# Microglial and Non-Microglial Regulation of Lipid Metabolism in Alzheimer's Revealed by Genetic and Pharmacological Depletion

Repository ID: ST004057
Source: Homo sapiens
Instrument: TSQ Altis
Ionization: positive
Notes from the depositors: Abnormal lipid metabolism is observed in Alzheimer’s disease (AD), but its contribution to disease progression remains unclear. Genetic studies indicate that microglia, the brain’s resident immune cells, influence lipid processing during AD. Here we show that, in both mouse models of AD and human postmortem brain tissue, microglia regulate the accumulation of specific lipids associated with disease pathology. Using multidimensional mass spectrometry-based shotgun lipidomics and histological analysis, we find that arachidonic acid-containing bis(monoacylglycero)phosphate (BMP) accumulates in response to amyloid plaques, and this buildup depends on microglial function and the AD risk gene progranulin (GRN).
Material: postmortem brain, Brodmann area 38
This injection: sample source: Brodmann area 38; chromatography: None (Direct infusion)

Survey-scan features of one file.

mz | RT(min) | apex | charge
846.0 | 6.08 | 3.1e5 | -
934.1 | 6.08 | 3.0e5 | -
856.3 | 6.08 | 2.8e5 | -
666.1 | 6.08 | 2.7e5 | -
937.6 | 6.08 | 2.7e5 | -
722.5 | 6.09 | 7.8e5 | -
910.6 | 6.09 | 5.9e5 | 1
610.7 | 6.09 | 3.0e5 | -
720.1 | 6.09 | 3.0e5 | -
822.8 | 6.09 | 2.9e5 | -
993.6 | 6.11 | 4.2e5 | 1
644.9 | 6.11 | 3.9e5 | -
858.5 | 6.11 | 3.8e5 | 1
992.5 | 6.11 | 3.4e5 | -
896.3 | 6.11 | 3.1e5 | -
601.7 | 6.11 | 3.1e5 | -
698.5 | 6.12 | 3.9e5 | -
905.4 | 6.12 | 3.8e5 | -
731.8 | 6.12 | 2.8e5 | -
631.9 | 6.12 | 2.7e5 | -
625.0 | 6.13 | 4.6e5 | -
748.1 | 6.13 | 4.5e5 | -
607.6 | 6.13 | 3.5e5 | -
733.7 | 6.13 | 3.0e5 | -
752.6 | 6.15 | 1.5e6 | -
751.6 | 6.15 | 8.9e5 | -
920.1 | 6.15 | 4.0e5 | -
660.4 | 6.15 | 3.4e5 | -
773.6 | 6.16 | 8.8e5 | -
750.5 | 6.16 | 4.2e5 | -
656.0 | 6.16 | 3.0e5 | -
616.2 | 6.16 | 2.9e5 | -
991.7 | 6.16 | 2.8e5 | -
883.7 | 6.16 | 2.8e5 | -
923.8 | 6.16 | 2.7e5 | -
779.0 | 6.17 | 3.8e5 | -
718.8 | 6.17 | 3.7e5 | -
921.6 | 6.17 | 3.6e5 | -
731.3 | 6.17 | 3.3e5 | -
902.8 | 6.17 | 3.1e5 | -
663.9 | 6.17 | 3.1e5 | -
633.1 | 6.17 | 3.1e5 | -
663.2 | 6.19 | 6.1e5 | -
662.3 | 6.19 | 5.3e5 | -
661.4 | 6.19 | 4.3e5 | -
699.1 | 6.19 | 4.1e5 | -
612.1 | 6.19 | 2.8e5 | -
852.6 | 6.20 | 8.7e5 | -
691.2 | 6.20 | 3.6e5 | -
714.1 | 6.20 | 3.6e5 | -
632.4 | 6.20 | 3.2e5 | -
605.8 | 6.20 | 3.1e5 | -
942.2 | 6.20 | 2.8e5 | -
702.8 | 6.20 | 2.7e5 | -
851.7 | 6.21 | 5.6e5 | -
659.5 | 6.21 | 3.3e5 | -
689.8 | 6.21 | 3.0e5 | -
624.4 | 6.21 | 2.8e5 | -
957.1 | 6.21 | 2.8e5 | -
961.9 | 6.23 | 7.6e5 | 1
690.8 | 6.23 | 5.1e5 | -
639.0 | 6.23 | 4.0e5 | -
709.9 | 6.23 | 3.2e5 | -
699.5 | 6.23 | 3.1e5 | -
716.6 | 6.23 | 2.9e5 | -
673.9 | 6.24 | 5.2e5 | -
746.9 | 6.24 | 4.6e5 | -
965.5 | 6.24 | 3.1e5 | -
657.9 | 6.24 | 2.7e5 | -
627.6 | 6.25 | 5.3e5 | 1
691.7 | 6.25 | 4.5e5 | -
950.3 | 6.25 | 3.3e5 | 1
912.4 | 6.25 | 3.2e5 | -
750.2 | 6.25 | 3.2e5 | -
975.0 | 6.25 | 2.9e5 | 1
619.7 | 6.25 | 2.7e5 | -
637.3 | 6.27 | 5.5e5 | -
846.7 | 6.27 | 4.0e5 | -
637.6 | 6.27 | 3.9e5 | -
869.7 | 6.27 | 3.2e5 | -
810.2 | 6.27 | 3.1e5 | -
604.4 | 6.27 | 3.0e5 | -
646.2 | 6.27 | 2.9e5 | -
883.5 | 6.27 | 2.8e5 | -
645.4 | 6.28 | 7.7e5 | 1
669.7 | 6.28 | 5.1e5 | -
746.6 | 6.28 | 4.8e5 | -
906.5 | 6.28 | 4.4e5 | 1
644.1 | 6.28 | 3.5e5 | -
908.7 | 6.28 | 3.4e5 | -
839.9 | 6.28 | 3.0e5 | -
717.0 | 6.28 | 2.9e5 | -
702.5 | 6.28 | 2.9e5 | -
743.8 | 6.28 | 2.8e5 | -
916.1 | 6.28 | 2.7e5 | -
777.1 | 6.29 | 5.2e5 | -
643.2 | 6.29 | 3.9e5 | -
886.5 | 6.29 | 3.7e5 | -
721.2 | 6.29 | 3.1e5 | -
778.0 | 6.31 | 5.0e5 | -
655.0 | 6.31 | 3.7e5 | -
939.6 | 6.31 | 3.2e5 | -
928.0 | 6.31 | 3.0e5 | -
921.3 | 6.31 | 2.8e5 | -
689.4 | 6.32 | 4.9e5 | -
901.9 | 6.32 | 3.4e5 | -
986.0 | 6.32 | 3.0e5 | 1
963.8 | 6.32 | 2.8e5 | -
748.5 | 6.33 | 5.1e5 | -
640.6 | 6.33 | 3.3e5 | -
614.7 | 6.33 | 3.0e5 | -
708.6 | 6.35 | 9.2e5 | -
884.7 | 6.35 | 4.2e5 | -
625.7 | 6.35 | 3.8e5 | -
714.5 | 6.35 | 3.0e5 | -
876.6 | 6.35 | 2.7e5 | -
866.6 | 6.35 | 2.7e5 | -
780.3 | 6.36 | 1.5e6 | -
653.5 | 6.36 | 1.2e6 | -
651.9 | 6.36 | 7.6e5 | -
974.5 | 6.36 | 4.2e5 | -
779.0 | 6.36 | 4.1e5 | -
824.0 | 6.36 | 3.3e5 | -
650.0 | 6.36 | 3.1e5 | -
830.4 | 6.36 | 2.9e5 | -
690.3 | 6.36 | 2.7e5 | -
899.1 | 6.37 | 4.2e5 | -
631.9 | 6.37 | 3.1e5 | -
900.7 | 6.37 | 2.9e5 | -
921.7 | 6.37 | 2.8e5 | -
651.4 | 6.39 | 2.4e6 | -
650.3 | 6.39 | 6.3e5 | -
838.9 | 6.39 | 3.9e5 | -
925.6 | 6.39 | 3.3e5 | 1
922.7 | 6.39 | 2.8e5 | -
865.3 | 6.39 | 2.7e5 | -
704.4 | 6.40 | 1.1e6 | 1
708.8 | 6.40 | 4.6e5 | -
846.9 | 6.40 | 3.0e5 | -
716.1 | 6.40 | 2.9e5 | -
864.4 | 6.40 | 2.9e5 | -
863.7 | 6.40 | 2.7e5 | -
687.4 | 6.41 | 4.4e5 | -
686.1 | 6.41 | 3.7e5 | -
674.8 | 6.41 | 3.7e5 | -
745.3 | 6.43 | 4.9e5 | -
772.8 | 6.43 | 3.7e5 | -
890.2 | 6.43 | 3.0e5 | -
867.9 | 6.43 | 2.9e5 | -
743.5 | 6.44 | 6.8e5 | -
878.6 | 6.44 | 3.8e5 | -
729.7 | 6.44 | 3.2e5 | -
880.8 | 6.44 | 3.0e5 | 1
973.9 | 6.45 | 4.0e5 | -
629.6 | 6.45 | 3.6e5 | -
662.0 | 6.45 | 3.4e5 | -
657.5 | 6.45 | 3.3e5 | -
972.4 | 6.45 | 3.1e5 | -
678.5 | 6.45 | 2.8e5 | -
893.4 | 6.47 | 4.8e5 | -
901.9 | 6.47 | 2.8e5 | -
912.3 | 6.47 | 2.8e5 | -
647.7 | 6.48 | 4.0e5 | -
675.6 | 6.48 | 3.7e5 | -
727.7 | 6.48 | 3.1e5 | -
852.9 | 6.48 | 2.9e5 | -
668.5 | 6.49 | 7.3e5 | -
670.2 | 6.49 | 6.9e5 | 1
606.6 | 6.49 | 3.5e5 | -
868.4 | 6.49 | 3.5e5 | -
670.7 | 6.49 | 3.4e5 | -
953.6 | 6.49 | 3.1e5 | -
635.5 | 6.49 | 3.0e5 | -
706.7 | 6.49 | 2.9e5 | -
871.2 | 6.49 | 2.8e5 | -
804.1 | 6.51 | 5.4e5 | -
949.7 | 6.51 | 3.2e5 | 1
648.7 | 6.52 | 4.3e5 | -
698.7 | 6.52 | 3.1e5 | -
700.0 | 6.52 | 3.0e5 | -
900.4 | 6.52 | 3.0e5 | -
609.6 | 6.53 | 5.9e5 | -
659.9 | 6.53 | 3.4e5 | -
719.0 | 6.53 | 3.3e5 | -
659.2 | 6.53 | 3.1e5 | -
677.1 | 6.53 | 2.9e5 | -
942.3 | 6.53 | 2.8e5 | -
749.2 | 6.55 | 4.4e5 | -
942.7 | 6.55 | 4.2e5 | -
612.3 | 6.55 | 3.4e5 | -
678.0 | 6.55 | 3.2e5 | -
715.1 | 6.55 | 3.1e5 | -
837.0 | 6.55 | 2.9e5 | -
747.6 | 6.56 | 5.3e5 | -
917.1 | 6.56 | 4.5e5 | -
836.5 | 6.56 | 3.4e5 | -
941.7 | 6.56 | 3.1e5 | -
662.6 | 6.56 | 3.0e5 | -
691.1 | 6.56 | 2.9e5 | -
732.6 | 6.57 | 5.2e5 | -
